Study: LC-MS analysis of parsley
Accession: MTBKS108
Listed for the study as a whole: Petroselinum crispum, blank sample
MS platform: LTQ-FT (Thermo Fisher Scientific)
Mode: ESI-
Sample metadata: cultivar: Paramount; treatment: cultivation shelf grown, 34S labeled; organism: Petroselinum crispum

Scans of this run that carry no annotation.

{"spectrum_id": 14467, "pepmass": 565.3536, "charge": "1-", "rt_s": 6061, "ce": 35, "x": [548.3779, 520.5784, 506.2410, 479.4688, 408.0982, 393.3759, 521.2206, 410.3621, 270.1801, 269.2009], "rel_int": [999, 877, 838, 343, 305, 305, 280, 252, 246, 236]}

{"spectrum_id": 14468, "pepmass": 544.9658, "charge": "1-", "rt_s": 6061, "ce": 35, "x": [482.1212, 501.4178, 481.1536, 527.3848, 499.5030, 502.3104, 500.2953, 509.2053, 491.4788, 439.3978], "rel_int": [999, 155, 133, 124, 106, 98, 81, 55, 43, 41]}

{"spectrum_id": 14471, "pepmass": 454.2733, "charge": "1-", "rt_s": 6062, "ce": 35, "x": [408.3952, 407.3530, 435.2974], "rel_int": [999, 248, 43]}

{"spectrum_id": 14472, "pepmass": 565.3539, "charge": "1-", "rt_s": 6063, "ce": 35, "x": [520.0643, 506.4041, 548.7064, 522.4155, 272.0137, 349.3044, 539.4013, 536.8453, 547.4553, 562.0187], "rel_int": [999, 911, 745, 546, 349, 324, 291, 240, 236, 224]}

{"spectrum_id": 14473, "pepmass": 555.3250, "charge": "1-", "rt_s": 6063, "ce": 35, "x": [537.3410, 527.4238, 511.4431, 284.7841, 483.4899, 212.8307, 469.5604, 493.4626, 512.7283, 343.1343], "rel_int": [999, 423, 270, 258, 256, 190, 187, 180, 169, 165]}

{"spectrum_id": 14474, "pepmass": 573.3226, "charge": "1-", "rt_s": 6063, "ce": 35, "x": [519.5388, 555.3609], "rel_int": [999, 56]}

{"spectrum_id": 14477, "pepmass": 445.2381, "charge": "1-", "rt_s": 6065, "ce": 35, "x": [381.0520, 370.3700, 409.4225, 427.2086, 389.4701, 401.3953, 439.1891, 408.4413, 407.3561, 277.2404], "rel_int": [999, 316, 223, 145, 126, 111, 103, 72, 65, 57]}

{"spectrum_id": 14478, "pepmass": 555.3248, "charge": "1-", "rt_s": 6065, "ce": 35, "x": [537.3766, 523.3297, 511.3492, 536.5516, 509.4506, 213.1483, 519.6132, 550.2949, 427.1968, 397.1080], "rel_int": [999, 436, 409, 344, 307, 277, 238, 210, 205, 204]}

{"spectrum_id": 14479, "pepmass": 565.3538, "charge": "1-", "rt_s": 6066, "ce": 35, "x": [522.3957, 520.5573, 548.3765, 503.5720, 399.0275, 269.2327, 506.8381, 506.1520, 552.5829, 504.2896], "rel_int": [999, 685, 621, 367, 355, 290, 262, 251, 227, 214]}

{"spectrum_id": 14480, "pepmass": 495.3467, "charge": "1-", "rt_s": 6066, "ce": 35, "x": [431.0695, 477.3527, 425.2991, 451.4799, 479.2570, 433.5172, 407.5008, 480.3296, 341.3705, 313.2750], "rel_int": [999, 242, 229, 192, 160, 117, 82, 62, 53, 42]}

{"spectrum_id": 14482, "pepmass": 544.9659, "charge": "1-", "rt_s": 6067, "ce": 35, "x": [481.0645, 500.4572, 499.2574], "rel_int": [999, 54, 54]}

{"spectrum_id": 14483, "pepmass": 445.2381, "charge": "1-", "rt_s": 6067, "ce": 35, "x": [381.1467, 401.4767, 388.3018, 417.3290, 275.2048, 426.9290, 399.4495, 387.3293, 390.2997, 235.1022], "rel_int": [999, 189, 79, 60, 59, 58, 57, 53, 50, 49]}

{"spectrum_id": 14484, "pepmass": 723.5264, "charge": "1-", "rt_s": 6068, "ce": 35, "x": [297.2175, 679.1741, 706.8274, 315.1875, 705.5862, 661.7225, 538.4261, 527.4971, 651.5224, 589.4836], "rel_int": [999, 756, 739, 728, 499, 367, 313, 267, 263, 253]}

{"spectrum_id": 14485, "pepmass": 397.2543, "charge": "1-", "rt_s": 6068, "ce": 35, "x": [353.2454, 343.4272, 379.3993, 377.2925, 335.3280, 313.2343, 361.1288, 378.7801, 323.3237, 298.3171], "rel_int": [999, 926, 706, 362, 298, 292, 189, 180, 169, 152]}

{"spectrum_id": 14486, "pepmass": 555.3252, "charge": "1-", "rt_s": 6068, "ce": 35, "x": [537.0477, 511.4909, 537.9822, 510.8747, 401.2245, 510.1030, 480.0920, 485.4440, 375.1946, 341.8839], "rel_int": [999, 633, 557, 547, 470, 346, 337, 329, 317, 292]}

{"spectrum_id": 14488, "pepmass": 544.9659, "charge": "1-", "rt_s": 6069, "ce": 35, "x": [481.0523, 501.4398], "rel_int": [999, 41]}

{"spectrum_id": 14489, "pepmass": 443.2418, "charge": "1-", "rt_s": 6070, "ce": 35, "x": [387.3971, 407.3611, 425.1166, 353.3037, 399.3735, 389.4038, 397.7330, 398.7727, 381.2978, 415.4217], "rel_int": [999, 879, 663, 577, 381, 269, 249, 223, 179, 169]}

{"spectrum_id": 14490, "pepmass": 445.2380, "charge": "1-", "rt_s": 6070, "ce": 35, "x": [381.1278, 401.4682, 388.3324, 426.9610, 389.3076, 406.9942, 430.4609, 400.3715, 408.0540, 373.3032], "rel_int": [999, 290, 195, 189, 155, 123, 109, 104, 88, 82]}

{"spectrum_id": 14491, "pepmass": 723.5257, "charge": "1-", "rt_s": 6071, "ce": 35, "x": [297.3381, 705.5136, 677.5378, 255.2163, 651.3391, 387.2299, 333.2154, 687.3073, 491.1133, 680.1414], "rel_int": [999, 834, 638, 631, 628, 503, 413, 397, 355, 334]}

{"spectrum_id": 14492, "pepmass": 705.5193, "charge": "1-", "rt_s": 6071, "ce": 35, "x": [299.3386, 688.7374, 689.6049, 661.2493, 653.3411, 690.5786, 671.2200, 663.3789, 473.8350, 431.3896], "rel_int": [999, 193, 180, 111, 103, 89, 88, 82, 72, 66]}

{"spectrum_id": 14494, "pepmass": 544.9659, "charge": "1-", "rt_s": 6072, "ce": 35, "x": [481.1313], "rel_int": [999]}

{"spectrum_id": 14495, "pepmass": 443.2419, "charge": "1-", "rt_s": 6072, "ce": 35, "x": [407.4455, 399.2868, 425.3380, 387.3716, 353.3726, 398.4326, 292.9797, 389.4698, 428.2376, 381.2530], "rel_int": [999, 933, 803, 459, 321, 247, 218, 189, 148, 143]}

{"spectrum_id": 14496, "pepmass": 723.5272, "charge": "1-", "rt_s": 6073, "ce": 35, "x": [679.3714, 297.2442, 651.5493, 704.7951, 705.7095, 687.6094, 255.3112, 579.4347, 669.4173, 315.2146], "rel_int": [999, 807, 602, 597, 581, 471, 366, 342, 326, 315]}

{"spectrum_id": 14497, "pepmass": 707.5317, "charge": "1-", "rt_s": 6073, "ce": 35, "x": [299.3507, 653.4117, 663.2751, 689.1101, 689.8063, 507.5541, 297.0699, 661.1902, 585.7928, 648.8626], "rel_int": [999, 439, 197, 117, 107, 104, 103, 92, 61, 61]}

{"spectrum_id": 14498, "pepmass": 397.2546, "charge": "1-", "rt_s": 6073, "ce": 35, "x": [379.1006, 325.2586, 343.3374, 353.3488, 377.3778, 339.2658, 242.9622, 384.9933, 352.6880, 237.2320], "rel_int": [999, 708, 685, 454, 117, 97, 85, 76, 74, 71]}

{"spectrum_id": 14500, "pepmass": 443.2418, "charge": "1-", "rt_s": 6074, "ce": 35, "x": [387.3929, 407.4571, 425.3722, 399.3758, 369.4012, 353.3817, 397.4732, 406.4321, 279.3091, 381.2874], "rel_int": [999, 950, 850, 752, 303, 263, 218, 192, 192, 181]}

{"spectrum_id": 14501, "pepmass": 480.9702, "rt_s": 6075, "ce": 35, "x": [281.0747, 331.0722, 463.4175, 434.4921, 168.9752, 449.4054, 219.0463, 462.3304, 419.6630, 435.4066], "rel_int": [999, 882, 746, 701, 673, 305, 291, 179, 149, 134]}

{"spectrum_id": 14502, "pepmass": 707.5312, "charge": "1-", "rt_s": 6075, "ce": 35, "x": [299.3358, 653.3935, 689.5997, 645.6257, 502.9388, 661.8419, 617.9536, 663.3542, 660.9672, 472.3021], "rel_int": [999, 881, 277, 190, 134, 127, 121, 101, 95, 76]}

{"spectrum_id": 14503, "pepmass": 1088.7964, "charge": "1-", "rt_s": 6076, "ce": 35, "x": [1043.7457, 1042.5781, 1071.5585, 758.0374, 759.7461, 712.4747, 704.8232, 731.5325, 955.3909, 1045.6008], "rel_int": [999, 205, 91, 89, 75, 73, 69, 67, 62, 59]}

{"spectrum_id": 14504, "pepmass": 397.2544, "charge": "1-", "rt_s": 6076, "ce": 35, "x": [343.4161, 325.2727, 379.3775, 353.1421, 351.2845, 337.1735, 361.1618, 377.1489, 359.3300, 380.1657], "rel_int": [999, 778, 772, 584, 362, 253, 190, 168, 157, 141]}

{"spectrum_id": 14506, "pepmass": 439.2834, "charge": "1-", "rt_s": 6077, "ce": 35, "x": [421.4035, 395.4572, 377.0746, 357.0643, 411.2581, 257.1497, 367.3958, 287.1622, 311.3058, 385.4329], "rel_int": [999, 409, 107, 92, 87, 87, 80, 77, 72, 71]}

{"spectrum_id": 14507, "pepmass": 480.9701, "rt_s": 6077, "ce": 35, "x": [281.0857, 331.0556, 463.4302, 434.3187, 449.4484, 169.0058, 218.9964, 435.3144, 437.5054, 462.2986], "rel_int": [999, 874, 654, 573, 438, 349, 270, 189, 139, 132]}

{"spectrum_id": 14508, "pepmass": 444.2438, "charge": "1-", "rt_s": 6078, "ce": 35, "x": [387.3648, 425.3990, 426.3104, 398.4589, 439.2993, 429.1227, 416.4030, 389.3265, 271.0455, 388.4173], "rel_int": [999, 984, 470, 420, 381, 345, 299, 276, 258, 253]}

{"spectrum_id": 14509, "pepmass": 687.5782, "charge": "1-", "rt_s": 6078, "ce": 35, "x": [641.6650, 669.4131, 585.5189, 626.3391, 625.3268, 643.2568], "rel_int": [999, 97, 81, 70, 46, 45]}

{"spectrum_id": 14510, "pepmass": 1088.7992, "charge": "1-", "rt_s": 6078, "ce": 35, "x": [1043.7533, 712.6973, 1027.7148, 1005.7628, 899.7748, 457.8431, 1071.3619, 1057.9531, 847.4697], "rel_int": [999, 148, 100, 91, 84, 60, 57, 56, 51]}

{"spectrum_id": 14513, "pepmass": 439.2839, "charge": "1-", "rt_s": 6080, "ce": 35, "x": [421.4478, 395.3675, 271.1754, 393.1447, 326.1620, 377.1664, 251.2800, 369.3004, 303.3582, 325.3820], "rel_int": [999, 834, 196, 196, 173, 145, 120, 117, 111, 107]}

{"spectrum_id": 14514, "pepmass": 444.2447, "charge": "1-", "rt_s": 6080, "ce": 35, "x": [387.3037, 400.4519, 399.4025, 408.3728, 425.3064, 388.1068, 316.1513, 439.3910, 380.8320, 389.3509], "rel_int": [999, 870, 845, 632, 625, 353, 257, 218, 202, 197]}

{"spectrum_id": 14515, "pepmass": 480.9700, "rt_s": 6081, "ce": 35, "x": [280.9790, 434.4583, 331.1000, 168.9555, 463.4203, 449.4286, 462.7193, 436.3884, 418.9256, 219.0255], "rel_int": [999, 959, 734, 528, 437, 402, 234, 228, 220, 190]}

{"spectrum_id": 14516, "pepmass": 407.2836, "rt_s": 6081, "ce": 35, "x": [389.3519], "rel_int": [999]}

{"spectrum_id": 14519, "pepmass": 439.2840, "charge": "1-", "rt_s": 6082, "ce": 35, "x": [421.1689, 395.3849, 403.3899, 228.8892, 422.0557, 323.2991, 294.2969, 411.3708, 408.6801, 378.3631], "rel_int": [999, 786, 188, 146, 145, 140, 118, 77, 75, 68]}

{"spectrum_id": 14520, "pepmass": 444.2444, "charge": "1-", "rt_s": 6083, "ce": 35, "x": [387.4005, 399.3642, 425.3386, 400.3798, 408.2716, 416.0643, 426.3031, 354.3961, 333.1402, 390.2572], "rel_int": [999, 579, 560, 527, 370, 235, 208, 207, 203, 192]}

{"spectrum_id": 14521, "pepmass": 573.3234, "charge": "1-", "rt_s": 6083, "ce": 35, "x": [519.4656], "rel_int": [999]}

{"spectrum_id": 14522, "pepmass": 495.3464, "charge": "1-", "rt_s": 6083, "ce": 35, "x": [431.0644, 477.4727, 479.2787, 340.3063, 451.2988, 478.3476, 459.4938, 409.4901, 449.4947, 339.2437], "rel_int": [999, 274, 204, 105, 90, 90, 76, 58, 58, 48]}

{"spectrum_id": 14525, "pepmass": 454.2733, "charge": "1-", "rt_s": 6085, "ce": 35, "x": [408.3643], "rel_int": [999]}

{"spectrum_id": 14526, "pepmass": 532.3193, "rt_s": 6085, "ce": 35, "x": [351.2566, 517.3931, 341.3318, 339.2360, 324.1923, 326.2310, 395.4188, 502.3198, 338.2118, 463.1021], "rel_int": [999, 532, 208, 190, 130, 108, 86, 82, 82, 82]}

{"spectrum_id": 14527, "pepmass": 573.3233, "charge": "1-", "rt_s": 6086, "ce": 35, "x": [519.4974, 555.5442, 529.3691], "rel_int": [999, 67, 50]}

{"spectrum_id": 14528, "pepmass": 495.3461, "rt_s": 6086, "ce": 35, "x": [431.0615, 477.4060, 479.4229, 451.4695, 480.4636, 340.2189, 478.1929, 448.9080, 465.5164], "rel_int": [999, 381, 236, 148, 128, 126, 119, 52, 44]}

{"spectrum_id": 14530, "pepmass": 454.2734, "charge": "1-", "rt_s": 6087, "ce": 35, "x": [408.3698], "rel_int": [999]}

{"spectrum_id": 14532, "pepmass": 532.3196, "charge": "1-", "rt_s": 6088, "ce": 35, "x": [351.3152, 517.2919, 341.2644, 339.2379, 395.1684, 496.2778, 326.3519, 324.2365, 353.2939, 463.4173], "rel_int": [999, 578, 222, 181, 150, 146, 96, 88, 75, 67]}

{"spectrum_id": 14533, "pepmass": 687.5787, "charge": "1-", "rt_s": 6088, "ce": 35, "x": [641.8201, 669.5170, 641.2154, 670.5306], "rel_int": [999, 153, 62, 47]}

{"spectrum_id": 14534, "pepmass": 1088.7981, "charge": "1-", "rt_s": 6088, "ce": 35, "x": [1042.8423, 1043.7507, 1054.1725, 759.4420, 1073.3362, 839.9008, 712.6588, 1025.6299, 777.4367, 713.5559], "rel_int": [999, 949, 166, 158, 140, 132, 126, 119, 98, 95]}

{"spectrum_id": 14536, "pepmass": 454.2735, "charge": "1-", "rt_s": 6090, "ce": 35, "x": [408.3474, 407.3521, 436.0714], "rel_int": [999, 116, 50]}

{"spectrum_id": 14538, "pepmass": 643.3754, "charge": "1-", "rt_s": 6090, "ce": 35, "x": [453.3497, 599.5384, 625.5187, 383.1710, 340.3553, 435.4316, 343.0706, 626.5307, 529.3961, 583.5765], "rel_int": [999, 487, 243, 139, 103, 98, 95, 92, 66, 63]}

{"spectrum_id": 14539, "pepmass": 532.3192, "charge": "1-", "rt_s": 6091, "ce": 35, "x": [351.3475, 517.4816, 341.2767, 496.1363, 326.1520, 338.7027, 353.1925, 395.2567, 463.3566, 339.3920], "rel_int": [999, 730, 326, 290, 181, 154, 152, 146, 125, 118]}

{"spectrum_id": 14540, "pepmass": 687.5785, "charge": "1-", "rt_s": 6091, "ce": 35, "x": [641.6468, 643.4435, 669.3353, 571.2534], "rel_int": [999, 67, 55, 44]}

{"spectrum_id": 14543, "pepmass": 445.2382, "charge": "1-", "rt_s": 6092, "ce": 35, "x": [381.1261, 407.3716, 389.1508, 426.8795, 409.4149, 338.3401, 400.4792, 427.7273, 355.2439, 326.9008], "rel_int": [999, 222, 182, 175, 81, 79, 68, 57, 53, 47]}

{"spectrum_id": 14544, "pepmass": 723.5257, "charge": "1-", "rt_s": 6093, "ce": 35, "x": [388.3014, 707.3810, 706.2642, 667.7347, 680.3911, 652.7728, 639.4869, 496.8869, 560.4739, 571.5357], "rel_int": [999, 976, 860, 686, 664, 503, 492, 485, 458, 451]}

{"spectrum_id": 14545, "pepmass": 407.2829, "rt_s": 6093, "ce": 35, "x": [389.3334], "rel_int": [999]}

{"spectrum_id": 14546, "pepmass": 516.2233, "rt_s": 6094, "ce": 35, "x": [325.0750, 351.2551, 497.4984, 472.0705, 480.5198, 501.4590, 470.1991, 265.1116, 484.5256, 511.3348], "rel_int": [999, 897, 763, 712, 594, 591, 436, 429, 366, 346]}

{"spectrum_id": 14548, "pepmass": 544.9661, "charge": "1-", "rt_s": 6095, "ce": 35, "x": [481.0568, 499.2927, 500.4026, 526.6142, 501.2451, 498.3422, 527.4599, 375.4484, 269.1411], "rel_int": [999, 304, 168, 126, 107, 103, 85, 45, 40]}

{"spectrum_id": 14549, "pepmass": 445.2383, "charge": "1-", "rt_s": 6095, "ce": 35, "x": [381.1638, 407.3597, 401.3438, 426.2343, 408.4894, 327.3083, 417.4381, 399.1309, 427.3695, 305.2681], "rel_int": [999, 173, 118, 61, 61, 57, 54, 53, 47, 45]}

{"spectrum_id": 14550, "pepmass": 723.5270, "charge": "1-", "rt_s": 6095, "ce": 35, "x": [705.5219, 315.1002, 679.6096, 687.4885, 598.9119, 512.3723, 591.7753, 477.1832, 605.7529, 255.3090], "rel_int": [999, 796, 727, 683, 516, 312, 294, 286, 283, 262]}

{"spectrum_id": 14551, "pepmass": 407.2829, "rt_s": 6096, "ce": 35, "x": [389.3390], "rel_int": [999]}

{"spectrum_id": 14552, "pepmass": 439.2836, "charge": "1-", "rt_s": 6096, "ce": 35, "x": [397.1188, 423.4603, 395.1809, 351.2108, 422.5106, 435.2361, 405.3491, 266.9138, 309.2422, 369.4125], "rel_int": [999, 591, 328, 232, 228, 166, 146, 139, 122, 95]}

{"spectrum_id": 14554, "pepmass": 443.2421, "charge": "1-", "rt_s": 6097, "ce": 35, "x": [407.4253, 399.3908, 387.3232, 389.2921, 398.2980, 425.4915, 355.3523, 415.4099, 299.1987, 359.1612], "rel_int": [999, 827, 701, 371, 317, 176, 159, 140, 136, 128]}

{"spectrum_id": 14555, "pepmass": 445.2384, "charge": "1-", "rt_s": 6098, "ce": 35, "x": [381.1270, 407.3935, 401.3274, 427.5219, 409.2470, 327.4076, 417.3324, 426.8637, 389.2151, 357.1924], "rel_int": [999, 226, 211, 199, 194, 139, 116, 76, 72, 66]}

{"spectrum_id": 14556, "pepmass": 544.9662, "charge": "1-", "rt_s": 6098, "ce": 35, "x": [481.1317, 499.2288, 500.2830, 501.3609, 269.3026, 527.2956, 529.3694, 526.5306], "rel_int": [999, 258, 202, 137, 58, 50, 46, 41]}

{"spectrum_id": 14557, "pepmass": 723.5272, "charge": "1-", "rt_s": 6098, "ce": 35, "x": [679.0874, 256.2988, 315.0756, 255.2053, 677.7039, 673.6763, 651.5275, 387.0720, 679.7271, 607.5026], "rel_int": [999, 967, 966, 906, 881, 873, 845, 788, 578, 556]}

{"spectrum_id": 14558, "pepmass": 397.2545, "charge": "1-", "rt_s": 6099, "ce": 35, "x": [245.2546, 343.3920, 325.3911, 353.4351, 379.2084, 271.0767, 339.2812, 361.0607, 335.3116, 355.3027], "rel_int": [999, 528, 408, 350, 345, 148, 98, 86, 50, 48]}

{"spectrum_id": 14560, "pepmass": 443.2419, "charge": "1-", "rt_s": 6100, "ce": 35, "x": [407.4046, 425.2989, 399.2738, 387.3795, 397.6730, 327.2492, 424.4550, 353.2592, 381.3781, 355.2355], "rel_int": [999, 673, 589, 380, 267, 164, 159, 121, 114, 105]}

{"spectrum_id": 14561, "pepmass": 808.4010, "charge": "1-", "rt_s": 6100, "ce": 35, "x": [764.4787, 728.4877, 790.2203, 772.3705, 761.4412, 710.4753, 512.3707, 754.4965, 646.3813, 746.3372], "rel_int": [999, 591, 563, 551, 505, 229, 206, 188, 140, 131]}

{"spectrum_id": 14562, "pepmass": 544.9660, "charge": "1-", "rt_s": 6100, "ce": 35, "x": [481.0511, 500.3207, 499.2857, 527.4000, 501.3792, 498.4659, 269.1532, 516.9909, 508.3007, 482.2492], "rel_int": [999, 449, 352, 161, 127, 87, 73, 55, 48, 41]}

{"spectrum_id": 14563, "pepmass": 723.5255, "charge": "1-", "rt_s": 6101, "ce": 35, "x": [253.2370, 677.4603, 704.5484, 679.1876, 616.6600, 256.2513, 580.0866, 659.8847, 687.5378, 649.7385], "rel_int": [999, 411, 381, 313, 295, 233, 233, 221, 214, 201]}

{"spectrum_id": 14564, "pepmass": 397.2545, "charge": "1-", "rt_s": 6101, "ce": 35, "x": [245.1949, 325.3904, 379.4267, 343.3944, 377.3941, 271.2972, 335.3672, 353.4276, 361.1252, 333.2271], "rel_int": [999, 299, 276, 266, 99, 91, 85, 70, 51, 47]}

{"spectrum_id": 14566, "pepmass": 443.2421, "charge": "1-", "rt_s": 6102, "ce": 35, "x": [425.5110, 407.2805, 399.4860, 387.4506, 398.8355, 424.3717, 382.3290, 371.4497, 369.3967, 353.3053], "rel_int": [999, 712, 697, 389, 346, 345, 255, 243, 226, 212]}

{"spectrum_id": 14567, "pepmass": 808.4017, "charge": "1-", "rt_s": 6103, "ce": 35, "x": [764.4053, 728.4662, 772.3776, 761.5302, 790.4000, 710.5679, 754.4498, 684.5795, 746.5899, 642.4144], "rel_int": [999, 776, 707, 555, 539, 291, 159, 130, 126, 124]}

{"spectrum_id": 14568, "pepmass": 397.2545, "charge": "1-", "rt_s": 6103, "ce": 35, "x": [245.2046, 343.3777, 379.3702, 353.2404, 325.3706, 291.2042, 271.2915, 351.3734, 377.1831, 308.7394], "rel_int": [999, 363, 288, 245, 231, 70, 67, 67, 52, 51]}

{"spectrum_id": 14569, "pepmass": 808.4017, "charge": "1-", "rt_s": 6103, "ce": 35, "x": [764.3868, 728.3996, 765.5118, 772.4135, 729.4261, 773.4811, 790.4046, 791.6243, 754.4964, 710.5082], "rel_int": [999, 951, 767, 710, 498, 447, 433, 314, 267, 262]}

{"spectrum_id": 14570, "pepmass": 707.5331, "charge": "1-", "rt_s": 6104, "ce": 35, "x": [299.3706, 653.4157, 689.2122, 663.5767, 545.5491, 579.3513, 617.9959, 671.1742, 619.5515, 644.5505], "rel_int": [999, 503, 403, 299, 107, 103, 101, 88, 86, 85]}

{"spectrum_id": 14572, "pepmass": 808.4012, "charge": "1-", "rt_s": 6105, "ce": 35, "x": [764.5322, 728.4574, 772.4893, 761.3922, 790.3953, 754.3615, 710.5831, 789.6890, 763.7142, 512.2261], "rel_int": [999, 950, 701, 634, 561, 408, 283, 256, 249, 245]}

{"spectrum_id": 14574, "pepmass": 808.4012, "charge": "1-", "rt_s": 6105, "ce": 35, "x": [764.4374, 728.5212, 765.4609, 790.4040, 772.3866, 729.5272, 773.4581, 791.4601, 710.4655, 566.3653], "rel_int": [999, 702, 587, 552, 534, 412, 307, 271, 262, 261]}

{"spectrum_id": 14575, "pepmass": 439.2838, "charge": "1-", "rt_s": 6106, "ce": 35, "x": [421.2880, 395.3659, 367.3976, 271.1547, 393.0706, 377.6579, 407.2603, 424.2356, 239.1184], "rel_int": [999, 394, 129, 115, 106, 74, 58, 52, 44]}

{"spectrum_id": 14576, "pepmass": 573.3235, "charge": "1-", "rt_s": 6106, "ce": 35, "x": [519.5186, 555.5662, 529.2690], "rel_int": [999, 69, 53]}

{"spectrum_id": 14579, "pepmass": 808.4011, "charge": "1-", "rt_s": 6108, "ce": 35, "x": [764.4159, 765.5410, 772.4586, 728.4777, 790.3260, 729.4655, 791.5031, 754.4225, 773.5452, 566.2252], "rel_int": [999, 661, 638, 594, 509, 414, 360, 286, 243, 223]}

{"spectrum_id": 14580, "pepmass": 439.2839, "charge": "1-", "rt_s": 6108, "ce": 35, "x": [421.3483, 395.3173, 397.3628, 377.3560, 424.2704, 367.3330, 422.4660, 359.4138, 327.2372, 411.3037], "rel_int": [999, 329, 148, 136, 99, 74, 69, 67, 63, 59]}

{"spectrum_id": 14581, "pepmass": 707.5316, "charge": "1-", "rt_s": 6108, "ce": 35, "x": [299.3480, 653.4128, 689.1621, 689.8828, 663.6173, 589.4891, 559.3014, 661.3799, 411.4819, 671.7589], "rel_int": [999, 627, 242, 236, 156, 121, 110, 82, 70, 69]}

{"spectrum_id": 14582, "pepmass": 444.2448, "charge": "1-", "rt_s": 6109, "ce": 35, "x": [387.3182, 400.4145, 425.4802, 408.4699, 434.1914, 399.4207, 407.4344, 401.4123, 416.9123, 439.3921], "rel_int": [999, 680, 503, 497, 446, 408, 330, 295, 293, 288]}

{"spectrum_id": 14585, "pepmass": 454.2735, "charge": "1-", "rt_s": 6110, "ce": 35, "x": [408.3285, 407.3731, 435.3982], "rel_int": [999, 322, 40]}

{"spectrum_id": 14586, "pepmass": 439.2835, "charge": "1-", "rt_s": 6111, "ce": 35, "x": [421.2433, 394.7100, 209.1013, 271.1776, 403.1189, 297.3657, 423.5131, 265.2468, 313.1751, 210.1825], "rel_int": [999, 203, 114, 103, 100, 64, 63, 61, 52, 44]}

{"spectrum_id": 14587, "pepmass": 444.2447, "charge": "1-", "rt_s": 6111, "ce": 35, "x": [399.1452, 400.2225, 428.3071, 408.1417, 388.9117, 401.3976, 267.2034, 391.0419, 407.4256, 370.1613], "rel_int": [999, 819, 461, 419, 412, 326, 232, 228, 213, 209]}

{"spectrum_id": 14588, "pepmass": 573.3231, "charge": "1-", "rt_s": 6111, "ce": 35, "x": [519.5349], "rel_int": [999]}

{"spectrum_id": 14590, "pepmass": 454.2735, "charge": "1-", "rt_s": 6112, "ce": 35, "x": [408.3746, 436.2788], "rel_int": [999, 41]}

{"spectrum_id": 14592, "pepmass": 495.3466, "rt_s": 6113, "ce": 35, "x": [430.9920, 477.4624, 451.2130, 479.3639, 433.3065, 476.4477, 459.4468], "rel_int": [999, 353, 121, 117, 100, 65, 50]}

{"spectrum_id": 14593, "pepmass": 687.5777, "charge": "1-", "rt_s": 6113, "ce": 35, "x": [641.6535, 669.4798, 670.6728], "rel_int": [999, 89, 44]}

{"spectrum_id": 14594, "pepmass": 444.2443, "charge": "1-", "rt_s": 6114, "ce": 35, "x": [387.4759, 399.6803, 408.3926, 407.1960, 389.4685, 388.3866, 338.1650, 415.2829, 428.4732, 400.4387], "rel_int": [999, 781, 690, 496, 454, 296, 235, 225, 212, 194]}

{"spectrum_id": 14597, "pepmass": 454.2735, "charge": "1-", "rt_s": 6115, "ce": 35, "x": [408.3743, 407.3851], "rel_int": [999, 278]}

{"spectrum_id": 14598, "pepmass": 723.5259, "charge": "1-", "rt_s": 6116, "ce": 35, "x": [706.4276, 680.0787, 688.6870, 680.7663, 705.2238, 594.5211, 297.3436, 537.8234, 670.2565, 641.8547], "rel_int": [999, 795, 665, 633, 594, 567, 550, 520, 486, 481]}

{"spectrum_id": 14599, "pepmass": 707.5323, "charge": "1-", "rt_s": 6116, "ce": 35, "x": [299.2812, 653.3434, 663.6664, 689.1028, 689.7775, 688.2258, 671.5359, 298.3672, 645.7496, 690.4584], "rel_int": [999, 369, 360, 313, 293, 150, 108, 100, 99, 86]}

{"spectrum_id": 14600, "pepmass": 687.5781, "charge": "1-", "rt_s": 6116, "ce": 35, "x": [641.7245, 669.5793, 643.5316, 487.1221], "rel_int": [999, 77, 56, 49]}

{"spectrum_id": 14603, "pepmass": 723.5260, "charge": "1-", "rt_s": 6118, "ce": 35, "x": [388.4487, 705.5461, 706.8197, 620.1757, 679.4727, 651.5543, 688.5859, 670.6392, 708.7729, 649.4984], "rel_int": [999, 857, 687, 568, 539, 423, 384, 369, 366, 354]}
